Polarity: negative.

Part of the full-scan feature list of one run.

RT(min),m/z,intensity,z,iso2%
0.71,634.866,1.2e2,-,-
0.71,748.840,9.5e1,-,-
0.71,650.839,6.8e1,-,-
0.71,536.855,5.1e1,-,-
0.71,1218.753,4.4e1,-,-
0.72,272.955,1.2e3,-,-
0.72,288.933,9.2e2,1,21
0.72,516.893,7.9e2,1,53
0.72,402.913,7.4e2,1,-
0.72,500.915,6.3e2,-,-
0.72,532.871,5.1e2,1,39
0.72,502.915,5.0e2,-,-
0.72,501.918,4.0e2,-,-
0.72,386.938,3.8e2,-,-
0.72,630.873,3.7e2,1,81
0.72,418.893,3.6e2,1,23
0.72,646.852,3.3e2,1,58
0.72,304.914,3.0e2,-,-
0.72,760.832,2.9e2,1,81
0.72,387.940,2.3e2,-,-
0.72,388.937,2.1e2,-,-
0.72,746.858,2.1e2,-,-
0.72,616.894,2.0e2,-,-
0.72,876.811,1.9e2,1,45
0.72,519.889,1.8e2,-,-
0.72,744.854,1.7e2,-,-
0.72,548.849,1.6e2,1,-
0.72,874.814,1.6e2,1,-
0.72,504.912,1.5e2,-,-
0.72,860.834,1.4e2,1,59
0.72,763.818,1.3e2,-,-
0.72,520.888,1.3e2,-,-
0.72,892.785,1.3e2,1,47
0.72,764.814,1.1e2,-,-
0.72,858.829,1.1e2,-,-
0.72,988.791,1.0e2,-,-
0.72,1104.774,9.7e1,-,-
0.72,906.770,9.5e1,-,-
0.72,891.788,9.4e1,-,-
0.72,434.874,8.7e1,-,-
0.72,1118.742,6.9e1,-,-
0.72,1234.738,6.9e1,-,-
0.72,1136.721,5.6e1,-,-
0.72,908.756,5.4e1,-,-
0.72,972.814,5.2e1,-,-
0.72,1122.739,5.2e1,-,-
0.72,1233.733,4.7e1,-,-
0.72,1102.779,4.3e1,-,-
0.73,174.954,5.0e2,-,-
0.73,274.957,4.5e2,1,-
0.73,273.960,4.1e2,-,-
0.73,114.986,3.6e2,-,-
0.73,776.806,1.9e2,1,-
0.73,662.830,1.8e2,1,51
0.73,745.854,1.6e2,-,-
0.73,1006.774,1.3e2,1,-
0.73,1004.774,1.0e2,1,-
0.73,859.835,9.8e1,-,-
0.73,792.785,9.0e1,1,-
0.73,730.878,8.9e1,-,-
0.73,1120.757,8.9e1,-,-
0.73,115.990,7.6e1,-,-
0.73,405.915,7.1e1,-,-
0.73,1134.729,7.0e1,-,-
0.73,975.805,6.6e1,1,-
0.73,116.986,6.6e1,-,-
0.73,1008.756,5.8e1,1,-
0.73,406.911,5.6e1,-,-
0.73,678.800,5.4e1,-,-
0.73,973.817,5.3e1,-,-
0.73,1021.741,5.2e1,-,-
0.74,146.960,9.7e1,-,-
0.74,1020.751,5.6e1,-,-
0.74,228.969,4.6e1,-,-
0.76,158.975,9.8e2,-,-
0.76,159.980,2.2e2,-,-
0.76,160.978,1.9e2,-,-
0.77,242.938,9.2e2,-,-
0.77,326.899,8.1e2,-,-
0.77,410.862,6.4e2,-,-
0.77,244.939,2.8e2,-,-
0.77,328.901,2.5e2,-,-
0.77,258.917,2.4e2,-,-
0.77,494.822,1.8e2,-,-
0.77,832.669,1.4e2,-,-
0.78,1320.436,7.1e1,-,-
0.79,716.685,7.2e2,1,66
0.79,884.608,4.9e2,1,83
0.79,1054.533,3.4e2,-,-
0.79,1136.494,2.8e2,-,-
0.79,972.574,1.5e2,-,-
0.79,532.786,1.4e2,-,-
0.79,364.871,1.3e2,-,-
0.79,1642.270,1.3e2,-,-
0.79,448.828,9.9e1,-,-
0.79,196.947,7.1e1,-,-
0.79,1206.480,6.5e1,-,-
0.79,1038.573,6.3e1,-,-
0.79,1600.272,5.4e1,-,-
0.79,1892.126,5.2e1,-,-
0.79,534.792,5.1e1,-,-
0.79,296.878,1.5e3,-,-
0.79,380.840,1.3e3,-,-
0.79,548.762,1.0e3,-,-
0.79,464.801,9.9e2,-,-
0.79,632.724,8.0e2,-,-
0.79,800.646,7.0e2,-,-
0.79,212.920,5.9e2,-,-
0.79,890.568,5.4e2,-,-
0.79,382.841,4.4e2,-,-
0.79,634.723,4.2e2,-,-
0.79,466.801,4.1e2,-,-
0.79,298.881,3.9e2,-,-
0.79,968.568,3.8e2,1,94
0.79,1222.460,2.5e2,1,-
0.79,112.985,1.9e2,-,-
0.79,1056.529,1.7e2,-,-
0.79,804.646,1.5e2,-,-
0.79,214.920,1.1e2,-,-
0.79,1482.325,8.0e1,-,-
0.79,1557.309,6.8e1,-,-
0.79,1374.402,6.5e1,-,-
0.79,1542.329,5.7e1,-,-
0.79,1626.287,4.9e1,-,-
0.79,1256.460,4.7e1,-,-
0.80,128.956,2.8e3,-,-
0.80,470.761,3.4e2,-,-
0.80,386.801,3.0e2,-,-
0.80,130.958,2.8e2,-,-
0.80,1310.404,1.5e2,-,-
0.80,1180.461,1.2e2,-,-
0.80,1640.267,9.3e1,-,-
0.80,129.964,8.0e1,-,-
0.81,257.065,3.7e2,-,-
0.81,424.986,2.0e2,-,-
0.81,131.082,1.6e2,-,-
0.81,341.027,1.6e2,-,-
0.81,676.866,1.4e2,-,-
0.81,592.908,1.3e2,-,-
0.82,173.102,5.4e2,-,-
0.82,131.045,4.5e2,-,-
0.83,113.035,9.2e1,-,-
0.83,154.062,7.0e1,-,-
0.84,108.902,3.7e2,-,-
0.84,127.048,2.9e2,-,-
0.84,110.900,2.7e2,-,-
0.84,333.059,1.8e2,-,-
0.84,377.083,1.1e2,-,-
0.84,109.040,8.9e1,-,-
0.84,133.035,7.8e1,-,-
0.84,114.020,7.4e1,-,-
0.85,208.057,4.5e2,-,-
0.85,135.921,1.8e2,-,-
0.85,195.051,1.4e2,-,-
0.85,162.938,8.9e2,-,-
0.85,259.022,8.2e1,-,-
0.88,165.040,7.1e1,-,-
0.90,603.003,1.4e2,1,-
0.90,107.993,5.7e1,-,-
0.91,299.032,8.9e1,-,-
0.92,316.739,2.1e2,-,-
0.92,318.740,9.0e1,-,-
0.92,126.905,6.6e1,-,-
0.92,215.068,4.4e1,-,-
0.93,565.045,5.7e2,-,-
0.93,606.072,1.2e2,-,-
0.93,700.962,5.0e1,-,-
0.94,920.102,1.5e2,-,-
0.94,197.918,1.2e2,-,-
0.94,232.885,1.1e2,-,-
0.94,425.081,5.9e1,-,-
0.95,404.098,2.0e3,-,-
0.95,1161.264,5.2e2,1,32
0.95,819.145,3.7e2,1,-
0.95,405.108,3.6e2,-,-
0.95,719.197,2.2e2,-,-
0.95,261.073,2.0e2,-,-
0.95,736.131,1.2e2,-,-
0.95,649.189,1.0e2,-,-
0.95,728.196,8.3e1,-,-
0.95,135.921,8.2e1,-,-
0.95,517.155,4.5e1,-,-
0.96,439.074,2.2e3,1,-
0.96,566.149,2.2e3,1,-
0.96,601.126,1.9e3,-,-
0.96,341.102,1.6e3,-,-
0.96,388.033,1.1e3,1,18
0.96,377.083,8.6e2,1,49
0.96,683.220,7.1e2,1,-
0.96,539.136,6.0e2,-,-
0.96,209.065,4.5e2,-,-
0.96,943.246,4.2e2,1,-
0.96,584.192,3.9e2,-,-
0.96,845.273,3.8e2,-,-
0.96,179.055,2.6e2,-,-
0.96,342.112,2.5e2,-,-
0.96,643.165,2.1e2,1,-
0.96,892.204,2.1e2,-,-
0.96,1004.213,1.9e2,-,-
0.96,422.024,1.6e2,-,-
